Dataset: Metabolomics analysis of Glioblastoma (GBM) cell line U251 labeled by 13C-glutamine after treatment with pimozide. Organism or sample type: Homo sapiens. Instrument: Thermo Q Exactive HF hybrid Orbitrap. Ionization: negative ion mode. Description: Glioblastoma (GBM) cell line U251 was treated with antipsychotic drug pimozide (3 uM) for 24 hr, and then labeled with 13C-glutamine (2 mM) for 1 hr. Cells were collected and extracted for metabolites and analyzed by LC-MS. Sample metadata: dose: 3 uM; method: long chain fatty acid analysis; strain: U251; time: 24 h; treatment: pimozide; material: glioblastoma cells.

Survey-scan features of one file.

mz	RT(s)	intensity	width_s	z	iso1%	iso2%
552.368	703	3.4e5	2	1	29	-
566.389	703	1.2e5	3	1	32	-
708.449	703	1.2e5	3	-	-	-
418.317	703	1.1e5	3	-	-	-
538.348	703	2.5e5	1	-	-	-
728.438	703	2.3e5	3	1	38	10
704.314	703	1.6e5	14	-	-	-
283.228	703	1.5e5	4	-	-	-
694.432	703	9.2e4	3	1	39	-
648.387	703	8.0e4	3	1	48	-
742.454	704	1.6e5	2	1	41	-
227.144	704	1.5e5	3	-	-	-
297.186	704	1.1e5	3	-	-	-
627.408	704	9.8e4	3	-	-	-
295.228	704	5.3e5	11	-	-	-
652.385	704	1.7e5	10	-	-	-
688.424	704	8.6e4	3	1	38	-
405.322	704	8.2e4	3	-	-	-
626.404	704	2.8e5	3	-	-	-
234.976	704	1.5e5	44	-	-	-
297.244	704	3.8e5	3	1	20	-
618.381	704	2.4e5	3	1	41	-
640.422	704	2.0e5	4	1	36	-
604.363	704	3.7e5	3	1	36	-
666.399	704	1.8e5	14	1	42	-
533.290	705	1.5e5	14	-	-	-
296.231	705	1.2e5	9	-	-	-
353.217	705	1.9e5	3	1	27	-
337.184	705	7.8e4	5	-	-	-
403.281	706	8.9e4	3	-	-	-
305.215	706	1.3e5	3	-	-	-
400.307	706	5.4e5	3	1	25	-
339.219	706	9.2e4	3	-	-	-
568.362	706	9.2e4	3	-	-	-
339.199	706	4.1e5	3	1	28	-
252.151	706	2.8e5	3	-	-	-
274.145	706	1.5e5	5	-	-	-
540.367	706	3.9e5	3	1	31	-
374.046	706	1.1e5	3	-	-	-
506.317	706	1.0e5	2	-	-	-
